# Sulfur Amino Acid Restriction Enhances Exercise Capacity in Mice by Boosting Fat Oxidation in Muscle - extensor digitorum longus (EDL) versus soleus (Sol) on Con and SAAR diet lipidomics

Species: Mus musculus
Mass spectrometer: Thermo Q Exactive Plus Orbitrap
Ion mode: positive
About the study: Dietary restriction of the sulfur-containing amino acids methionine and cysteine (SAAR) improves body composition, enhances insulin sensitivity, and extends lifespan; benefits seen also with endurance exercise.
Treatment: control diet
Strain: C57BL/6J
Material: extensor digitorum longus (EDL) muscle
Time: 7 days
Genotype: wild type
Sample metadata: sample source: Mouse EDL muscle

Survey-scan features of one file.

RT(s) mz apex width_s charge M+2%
500 297.159 2.3e6 10 1 -
500 399.358 1.7e6 11 1 -
500 441.188 1.2e6 8 1 -
500 291.268 1.0e6 14 1 -
500 462.306 9.6e5 10 - -
500 658.509 9.1e5 14 - -
500 534.296 4.6e5 11 - -
500 397.294 4.6e5 14 - -
500 496.693 4.4e5 10 - -
500 419.276 3.9e5 24 - -
500 492.316 3.7e5 7 - -
500 900.523 3.2e5 63 - -
502 267.174 2.2e6 8 1 -
502 414.321 1.0e6 14 - -
502 571.237 7.2e5 8 - -
502 500.372 6.7e5 8 - -
502 904.550 4.7e5 50 1 -
502 396.347 3.2e5 21 - -
503 476.373 1.6e6 10 1 -
503 297.242 1.6e6 11 1 -
503 475.297 1.1e6 14 1 -
503 314.268 6.2e5 8 - -
503 473.344 4.6e5 8 - -
505 468.389 2.9e6 11 1 52
505 333.276 1.9e6 8 1 -
505 285.185 1.8e6 10 1 -
505 614.483 1.6e6 13 - -
505 410.399 1.1e6 8 1 -
505 538.314 8.0e5 13 1 -
505 275.273 7.7e5 7 - -
505 452.409 6.1e5 21 - -
505 356.352 5.0e5 8 - -
505 478.425 3.2e5 21 - -
506 400.378 2.5e6 11 1 -
506 369.383 2.2e6 11 1 -
506 386.305 8.7e5 14 1 -
506 606.376 8.5e5 17 1 -
506 622.371 7.9e5 13 1 -
506 620.391 7.4e5 17 1 -
506 293.283 6.4e5 11 - -
506 430.388 5.7e5 11 - -
506 788.608 4.1e5 10 - -
506 315.231 3.8e5 33 - -
506 412.320 3.8e5 17 - -
507 632.391 5.8e5 10 - -
507 490.316 4.4e5 13 - -
507 476.274 3.7e5 7 - -
507 716.449 3.5e5 13 - -
509 622.407 8.3e5 13 1 -
509 624.387 5.9e5 18 - -
509 429.318 4.8e5 10 - -
509 666.434 4.3e5 10 - -
509 608.392 4.2e5 10 - -
510 570.457 1.8e6 13 1 -
510 646.407 1.2e6 11 1 -
510 291.195 6.3e5 13 - -
510 319.299 5.2e5 11 - -
510 469.436 4.7e5 11 - -
510 449.362 4.3e5 18 - -
510 407.336 4.3e5 10 - -
510 755.530 3.7e5 8 2 -
511 363.287 1.8e6 10 1 -
511 363.325 1.5e6 11 1 -
511 426.393 1.1e6 17 1 -
511 383.351 7.1e5 10 - -
511 440.409 7.1e5 15 - -
511 370.295 6.5e5 11 - -
511 392.313 6.5e5 11 - -
511 377.326 5.2e5 22 - -
511 540.366 3.6e5 8 - -
513 454.425 2.9e6 13 1 -
513 323.198 2.8e6 14 1 -
513 313.216 2.5e6 17 1 -
513 480.441 2.2e6 11 1 -
513 468.441 2.1e6 13 1 -
513 544.337 1.9e6 13 - -
513 398.362 1.4e6 13 1 -
513 706.452 1.3e6 11 1 -
513 403.318 8.5e5 11 - -
513 482.456 7.8e5 17 1 -
513 305.283 7.5e5 13 - -
513 330.242 5.4e5 8 - -
513 733.518 3.5e5 10 2 -
513 336.253 3.5e5 24 - -
513 556.457 3.3e5 117 - -
514 269.190 2.5e6 11 1 -
514 440.373 1.7e6 11 1 -
514 860.492 4.1e5 50 - -
514 711.505 3.9e5 8 - -
516 271.242 2.6e6 18 1 -
516 372.230 2.5e6 10 1 34
516 526.431 2.0e6 13 1 -
516 636.423 3.7e5 10 - -
516 564.329 3.4e5 15 - -
516 538.446 3.4e5 77 - -
517 400.321 1.6e6 20 1 -
517 380.337 1.5e6 10 - -
517 265.195 7.8e5 13 - -
517 385.292 7.7e5 10 - -
517 310.237 7.1e5 8 - -
517 482.420 6.9e5 71 - -
517 465.394 4.4e5 17 - -
517 689.492 3.9e5 8 2 -
517 345.241 3.4e5 52 - -
517 633.485 3.3e5 20 - -
518 363.310 1.9e6 10 1 -
518 510.452 7.1e5 20 1 -
518 346.274 5.0e5 15 - -
518 490.249 4.5e5 8 - -
518 411.346 4.0e5 22 - -
518 375.325 3.7e5 13 - -
520 329.245 2.3e6 21 1 -
520 480.309 1.2e6 13 1 -
520 325.310 9.6e5 11 1 -
520 468.404 6.2e5 24 1 -
520 660.423 5.1e5 17 1 -
520 453.393 4.7e5 13 - -
520 437.362 4.3e5 62 - -
520 433.329 3.4e5 14 - -
521 480.345 1.6e6 11 1 -
521 344.316 1.2e6 11 1 -
521 482.360 1.1e6 11 1 -
521 690.457 9.2e5 10 1 -
521 498.415 8.4e5 45 1 -
521 484.436 8.1e5 20 1 -
521 407.371 8.0e5 21 - -
521 451.378 7.2e5 18 1 -
521 508.303 4.6e5 8 - -
521 500.431 4.4e5 50 - -
521 667.479 3.9e5 8 2 -
523 380.352 2.2e6 17 1 -
523 416.337 1.7e6 18 1 -
523 650.439 1.5e6 15 1 -
523 394.367 1.1e6 17 1 -
523 716.552 4.0e5 15 - -
523 472.399 3.9e5 81 - -
523 273.257 3.4e5 11 - -
523 397.367 3.1e5 10 - -
524 482.405 2.3e6 13 1 -
524 510.355 2.0e6 11 1 -
524 253.252 1.6e6 31 1 -
524 538.483 1.1e6 15 1 -
524 327.289 4.8e5 11 - -
524 645.465 4.0e5 8 2 -
524 587.232 3.9e5 7 - -
524 408.383 3.3e5 15 - -
524 570.473 3.3e5 95 - -
525 902.539 2.5e6 42 1 -
525 299.258 2.3e6 31 1 -
525 439.377 2.0e6 13 1 -
525 456.404 1.5e6 15 1 -
525 341.266 1.2e6 8 - -
525 450.355 9.8e5 11 1 -
525 886.544 6.3e5 56 1 -
525 884.528 5.7e5 42 - -
525 512.467 5.6e5 32 1 -
525 461.360 5.6e5 14 - -
525 952.503 3.8e5 27 - -
527 319.284 2.1e6 10 1 -
527 672.525 6.4e5 15 1 -
527 336.310 5.1e5 8 - -
527 418.389 4.7e5 10 - -
527 623.452 3.3e5 8 2 -
528 393.372 1.1e6 10 1 -
528 333.299 1.1e6 25 1 -
528 395.351 6.9e5 24 - -
528 375.362 5.5e5 10 - -
528 672.423 5.2e5 10 - -
528 451.425 4.8e5 13 - -
528 350.326 4.8e5 24 - -
528 285.161 4.5e5 8 - -
528 433.365 3.9e5 11 - -
528 369.336 3.4e5 7 - -
528 478.389 3.2e5 24 - -
528 542.441 3.2e5 98 - -
530 334.237 1.7e6 10 1 -
530 267.268 1.1e6 62 1 -
530 355.281 7.3e5 22 - -
530 388.105 6.3e5 10 - -
530 374.303 5.7e5 11 - -
530 293.208 5.6e5 10 - -
530 526.446 5.5e5 50 1 -
530 548.371 4.6e5 20 - -
530 350.199 4.4e5 8 - -
530 285.242 4.2e5 24 - -
530 597.936 4.1e5 25 - -
530 885.532 3.3e5 36 - -
530 601.439 3.2e5 10 - -
531 438.297 2.4e6 10 1 -
531 438.378 2.1e6 14 - -
531 631.469 8.5e5 7 1 -
531 293.174 6.4e5 13 - -
531 407.352 5.4e5 38 1 -
531 686.438 5.4e5 16 1 -
531 276.172 3.5e5 8 - -
531 384.383 3.3e5 11 - -
531 568.457 3.3e5 116 - -
532 385.378 1.7e6 11 1 -
532 377.232 4.4e5 11 - -
534 628.499 7.6e5 15 1 -
